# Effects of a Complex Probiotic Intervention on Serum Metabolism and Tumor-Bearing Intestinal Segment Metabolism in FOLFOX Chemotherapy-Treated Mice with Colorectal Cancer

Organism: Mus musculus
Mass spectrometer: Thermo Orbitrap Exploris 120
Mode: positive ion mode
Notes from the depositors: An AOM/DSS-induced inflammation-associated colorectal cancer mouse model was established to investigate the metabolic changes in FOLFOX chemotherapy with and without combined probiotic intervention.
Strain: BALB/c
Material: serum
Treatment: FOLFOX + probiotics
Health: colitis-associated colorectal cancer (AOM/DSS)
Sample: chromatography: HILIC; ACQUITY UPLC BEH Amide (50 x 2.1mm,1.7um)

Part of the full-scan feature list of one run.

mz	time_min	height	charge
74.099	0.11	1.5e5	-
74.100	0.21	7.6e4	-
527.258	0.22	5.0e5	-
832.241	0.25	2.6e6	-
968.771	0.26	3.3e6	1
299.062	0.26	3.2e6	-
920.770	0.26	3.1e6	1
248.059	0.26	2.8e6	-
706.541	0.26	2.4e6	-
946.785	0.26	2.2e6	1
700.375	0.26	2.1e6	-
918.755	0.26	1.6e6	-
942.755	0.26	1.2e6	-
337.274	0.27	2.8e6	-
339.290	0.27	2.2e6	-
244.191	0.27	2.1e6	-
922.784	0.27	2.0e6	1
367.336	0.27	1.9e6	-
647.460	0.27	1.7e6	-
896.770	0.27	1.4e6	1
898.786	0.27	1.2e6	-
427.358	0.27	1.2e6	-
872.771	0.27	8.4e5	-
586.521	0.28	2.7e6	-
395.365	0.28	2.1e6	-
380.337	0.28	7.4e5	-
797.532	0.30	3.4e6	-
730.539	0.30	1.1e6	-
384.296	0.30	1.1e6	-
821.532	0.30	1.0e6	-
748.528	0.31	3.4e6	-
760.492	0.31	3.3e6	-
822.638	0.31	2.0e6	-
745.558	0.31	1.7e6	-
750.539	0.31	1.6e6	-
825.618	0.31	1.3e6	-
773.624	0.31	1.2e6	-
850.667	0.31	1.1e6	-
793.554	0.31	7.5e5	-
760.656	0.32	2.8e6	-
777.557	0.32	1.7e6	-
87.736	0.32	1.6e6	-
747.573	0.32	1.5e6	-
87.398	0.32	1.2e6	-
798.539	0.33	3.3e6	1
752.560	0.33	3.0e6	-
87.624	0.33	2.6e6	-
89.738	0.33	2.3e6	-
833.652	0.33	2.0e6	-
777.596	0.33	1.8e6	-
775.570	0.33	1.8e6	-
251.185	0.33	1.4e6	-
89.849	0.33	1.1e6	-
754.571	0.33	1.0e6	-
774.638	0.33	1.0e6	-
800.656	0.33	1.0e6	1
89.514	0.33	9.1e5	-
309.227	0.33	7.8e5	-
89.962	0.33	4.8e5	-
89.625	0.33	3.7e5	-
757.622	0.34	3.4e6	-
755.607	0.34	3.0e6	1
783.639	0.34	2.9e6	-
785.654	0.34	2.8e6	-
727.576	0.34	2.5e6	1
781.627	0.34	2.1e6	-
780.592	0.34	1.3e6	-
741.531	0.34	1.2e6	-
779.609	0.34	1.1e6	-
829.618	0.34	1.0e6	-
717.592	0.34	1.0e6	-
799.674	0.34	7.3e5	-
81.066	0.34	6.1e5	-
715.574	0.34	5.2e5	-
753.594	0.34	5.1e5	-
743.543	0.34	4.8e5	-
78.511	0.34	4.3e5	-
832.633	0.34	3.2e5	-
743.610	0.34	2.9e5	-
352.321	0.34	2.4e5	-
725.562	0.36	1.2e6	1
446.399	0.36	7.4e5	-
228.196	0.36	7.4e5	-
428.373	0.36	6.0e5	-
437.374	0.36	4.7e5	-
300.290	0.36	3.4e5	-
850.252	0.36	3.3e5	-
776.233	0.36	3.0e5	-
117.091	0.36	3.0e5	-
237.170	0.37	2.3e6	-
86.096	0.37	1.8e6	-
172.133	0.37	1.2e6	-
193.143	0.37	9.6e5	-
295.212	0.37	8.3e5	-
90.091	0.37	7.5e5	-
216.196	0.37	5.1e5	-
452.373	0.37	4.9e5	-
259.152	0.37	4.6e5	-
702.214	0.37	3.9e5	-
338.342	0.37	2.7e5	-
685.204	0.37	2.2e5	-
648.629	0.37	1.7e5	-
225.076	0.38	9.1e5	-
166.050	0.38	7.2e5	-
316.145	0.38	5.4e5	-
430.377	0.38	5.1e5	-
99.055	0.38	4.9e5	-
116.071	0.38	4.6e5	-
628.195	0.38	4.0e5	1
628.500	0.38	4.0e5	-
239.092	0.38	3.7e5	-
179.070	0.38	3.0e5	-
283.108	0.38	2.7e5	-
539.524	0.38	2.1e5	-
137.071	0.39	3.1e6	-
130.065	0.39	3.1e6	1
171.092	0.39	2.9e6	-
281.196	0.39	2.3e6	-
466.353	0.39	2.1e6	-
429.194	0.39	2.0e6	-
203.081	0.39	2.0e6	-
179.128	0.39	1.7e6	-
381.311	0.39	1.6e6	-
186.222	0.39	1.1e6	-
148.039	0.39	1.0e6	-
146.060	0.39	9.8e5	-
245.136	0.39	7.7e5	-
114.066	0.39	7.7e5	-
298.222	0.39	7.5e5	-
103.075	0.39	7.4e5	-
433.331	0.39	6.7e5	-
526.431	0.39	4.5e5	-
570.457	0.39	4.0e5	-
658.511	0.39	3.9e5	-
614.484	0.39	3.9e5	-
294.243	0.39	3.6e5	-
132.102	0.39	3.4e5	-
584.474	0.39	3.4e5	-
482.405	0.39	3.3e5	-
540.447	0.39	2.9e5	-
438.378	0.39	2.5e5	-
496.421	0.39	2.2e5	-
117.102	0.40	3.2e6	-
319.227	0.40	3.2e6	-
267.180	0.40	2.4e6	-
171.138	0.40	2.1e6	-
174.079	0.40	2.0e6	1
189.149	0.40	1.9e6	-
88.076	0.40	1.6e6	-
764.522	0.40	1.5e6	-
768.553	0.40	1.3e6	-
114.091	0.40	1.3e6	-
157.076	0.40	1.0e6	-
122.071	0.40	9.5e5	-
207.061	0.40	9.3e5	-
172.087	0.40	8.3e5	-
766.536	0.40	8.0e5	-
284.207	0.40	7.7e5	-
159.092	0.40	6.5e5	-
212.165	0.40	6.4e5	-
342.248	0.40	6.1e5	-
347.124	0.40	6.1e5	-
204.066	0.40	3.8e5	-
149.071	0.40	3.0e5	-
125.071	0.41	2.2e6	-
221.092	0.41	2.2e6	-
219.076	0.41	1.7e6	-
740.523	0.41	1.5e6	-
301.216	0.41	1.4e6	-
165.112	0.41	1.1e6	-
220.108	0.41	1.1e6	-
99.092	0.41	7.2e5	-
132.044	0.41	4.8e5	-
431.315	0.41	4.4e5	-
415.321	0.41	3.4e5	-
124.087	0.41	2.6e5	-
347.222	0.42	2.9e6	-
78.175	0.42	2.9e6	-
86.060	0.42	1.9e6	-
174.149	0.42	1.4e6	-
253.164	0.42	1.1e6	-
344.153	0.42	6.2e5	-
279.232	0.42	5.5e5	-
329.140	0.42	4.6e5	-
296.257	0.42	4.4e5	-
317.211	0.42	3.7e5	-
417.337	0.43	1.7e6	-
792.552	0.43	1.6e6	-
304.285	0.43	7.2e5	-
78.399	0.43	7.1e5	-
237.149	0.43	5.2e5	-
87.055	0.43	3.4e5	-
145.076	0.43	3.0e5	-
843.664	0.43	2.7e5	-
207.076	0.43	2.2e5	-
757.623	0.45	3.0e6	1
783.640	0.45	2.7e6	1
102.128	0.45	2.7e6	-
520.509	0.45	2.1e6	-
240.181	0.45	1.9e6	-
